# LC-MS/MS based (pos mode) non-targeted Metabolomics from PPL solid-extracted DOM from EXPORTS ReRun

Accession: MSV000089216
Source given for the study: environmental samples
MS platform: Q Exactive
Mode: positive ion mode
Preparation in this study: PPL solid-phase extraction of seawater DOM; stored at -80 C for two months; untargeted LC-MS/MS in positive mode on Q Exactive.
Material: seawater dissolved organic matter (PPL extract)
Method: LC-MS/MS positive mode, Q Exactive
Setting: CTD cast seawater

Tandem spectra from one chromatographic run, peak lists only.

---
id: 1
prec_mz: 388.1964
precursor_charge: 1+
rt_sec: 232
mass: [57.0705, 74.0970, 204.0650, 218.0822, 289.1061, 307.1175, 325.1267]
y: [12, 100, 3, 3, 4, 4, 3]

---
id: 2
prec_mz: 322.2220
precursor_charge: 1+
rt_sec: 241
mass: [57.0706, 74.0970, 122.0731, 128.0700, 204.1153, 218.2126, 232.1098, 232.1365, 249.1362, 262.1089, 276.1256, 304.1197]
y: [11, 100, 3, 3, 28, 9, 70, 3, 10, 5, 3, 4]

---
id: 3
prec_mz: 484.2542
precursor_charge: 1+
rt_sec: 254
mass: [57.0706, 74.0970, 217.9761]
y: [10, 100, 11]

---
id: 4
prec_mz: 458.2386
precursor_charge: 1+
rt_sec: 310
mass: [57.0705, 74.0970]
y: [11, 100]

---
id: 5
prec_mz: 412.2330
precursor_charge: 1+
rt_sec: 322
mass: [57.0706, 74.0970, 202.1592]
y: [10, 100, 30]

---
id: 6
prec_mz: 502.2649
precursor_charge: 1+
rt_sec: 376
mass: [57.0706, 74.0970, 217.9331]
y: [12, 100, 11]

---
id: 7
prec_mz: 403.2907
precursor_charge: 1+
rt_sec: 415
mass: [74.0970, 135.0809, 157.0993, 159.1167, 171.1170, 183.1173, 183.1620, 185.1588, 195.1163, 209.1324, 213.0926, 218.2521, 218.2783, 223.1478, 251.1052, 251.1428, 297.1483, 343.1914, 357.1675]
y: [100, 4, 4, 3, 3, 4, 6, 4, 4, 4, 3, 6, 11, 3, 3, 3, 4, 3, 4]

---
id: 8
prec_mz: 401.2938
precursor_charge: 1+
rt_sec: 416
mass: [55.0549, 57.0704, 69.0702, 74.0970, 83.0859, 105.0700, 107.0859, 133.1016, 135.0806, 147.1851, 157.1013, 159.0809, 169.1002, 173.0951, 183.1170, 183.1626, 199.1117, 218.7649, 218.7916, 223.1463, 267.1362, 293.1532, 295.1337, 295.1666, 303.3267, 337.1809, 355.1917]
y: [3, 5, 3, 100, 5, 4, 5, 3, 3, 3, 5, 3, 3, 5, 5, 7, 5, 5, 11, 3, 4, 3, 5, 3, 4, 4, 3]

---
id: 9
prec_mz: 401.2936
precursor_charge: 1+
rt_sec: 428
mass: [74.0970, 75.1004, 95.0495, 133.1003, 147.1173, 159.1168, 183.1617, 203.1057, 281.1528, 295.1684, 303.3221]
y: [100, 4, 3, 4, 3, 3, 10, 3, 3, 3, 4]

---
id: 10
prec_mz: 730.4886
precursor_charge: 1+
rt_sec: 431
mass: [74.0971, 147.1860, 183.1623, 185.1591, 222.1245, 294.2262]
y: [100, 14, 70, 14, 5, 4]

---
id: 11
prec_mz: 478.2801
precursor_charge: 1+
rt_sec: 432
mass: [57.0706, 74.0970]
y: [10, 100]

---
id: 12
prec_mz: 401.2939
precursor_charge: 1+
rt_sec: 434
mass: [57.0703, 74.0970, 93.0703, 183.1622]
y: [4, 100, 3, 11]

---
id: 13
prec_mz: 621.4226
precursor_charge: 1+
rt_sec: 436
mass: [74.0970, 147.1853, 183.1622, 185.1591]
y: [100, 8, 43, 13]

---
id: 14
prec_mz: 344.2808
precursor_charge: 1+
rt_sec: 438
mass: [57.0707, 74.0970, 217.4707, 217.4963, 303.3244]
y: [10, 100, 6, 17, 6]

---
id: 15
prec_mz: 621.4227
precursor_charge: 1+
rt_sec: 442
mass: [57.0706, 74.0970, 147.1858, 183.1624, 185.1588, 303.3254]
y: [4, 100, 9, 46, 10, 4]

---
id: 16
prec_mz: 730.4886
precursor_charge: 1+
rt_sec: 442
mass: [74.0970, 147.1857, 183.1624, 185.1589, 292.2290, 303.3157, 363.9424]
y: [100, 13, 74, 15, 5, 3, 3]

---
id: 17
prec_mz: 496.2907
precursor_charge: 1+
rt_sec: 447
mass: [57.0705, 74.0970, 217.0307, 303.3311]
y: [11, 100, 15, 3]

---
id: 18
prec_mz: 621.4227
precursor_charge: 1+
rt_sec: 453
mass: [57.0705, 74.0970, 147.1850, 183.1622, 185.1596, 218.0961, 303.3361]
y: [3, 100, 6, 48, 10, 14, 4]

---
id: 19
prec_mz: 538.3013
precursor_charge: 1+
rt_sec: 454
mass: [57.0705, 74.0970, 303.3269]
y: [12, 100, 3]

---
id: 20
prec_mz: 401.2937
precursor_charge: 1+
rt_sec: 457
mass: [57.0706, 74.0970, 147.1858, 183.1631, 217.7601]
y: [3, 100, 4, 11, 14]

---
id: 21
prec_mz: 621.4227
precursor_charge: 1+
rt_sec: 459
mass: [74.0970, 147.1852, 183.1623, 185.1591, 218.2422, 218.2680]
y: [100, 10, 44, 11, 6, 5]

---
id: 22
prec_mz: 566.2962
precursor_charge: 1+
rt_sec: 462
mass: [57.0707, 74.0970, 303.3465]
y: [11, 100, 3]

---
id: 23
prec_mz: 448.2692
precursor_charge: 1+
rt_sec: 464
mass: [57.0704, 74.0970, 303.3295]
y: [11, 100, 4]

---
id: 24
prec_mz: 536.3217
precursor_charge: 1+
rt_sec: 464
mass: [57.0706, 74.0970, 217.1431, 303.3348]
y: [11, 100, 16, 4]

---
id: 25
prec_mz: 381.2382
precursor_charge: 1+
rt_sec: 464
mass: [57.0008, 57.0707, 69.0704, 74.0971, 95.0861, 121.1023, 123.0452, 131.0861, 135.0800, 158.1174, 212.7701, 215.1073, 217.0364, 239.1418, 303.3288, 318.0932]
y: [4, 11, 4, 100, 4, 4, 4, 4, 4, 5, 4, 4, 38, 4, 11, 4]

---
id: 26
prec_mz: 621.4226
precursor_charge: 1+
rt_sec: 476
mass: [74.0970, 147.1853, 183.1622, 185.1596, 217.9992, 303.3360]
y: [100, 10, 44, 11, 14, 3]

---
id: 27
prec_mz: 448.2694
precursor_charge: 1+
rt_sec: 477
mass: [57.0706, 74.0970, 161.0336, 303.3241, 312.9309]
y: [9, 100, 4, 6, 3]

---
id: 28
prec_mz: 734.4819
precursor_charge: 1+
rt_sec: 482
mass: [74.0970, 147.1856, 183.1628, 185.1591, 359.9314, 605.5974]
y: [100, 7, 28, 32, 5, 5]

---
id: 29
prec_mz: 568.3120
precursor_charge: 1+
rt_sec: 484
mass: [57.0705, 74.0970, 132.0551, 303.3325]
y: [11, 100, 4, 3]

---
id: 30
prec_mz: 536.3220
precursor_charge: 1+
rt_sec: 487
mass: [57.0705, 74.0970, 303.3240]
y: [12, 100, 3]
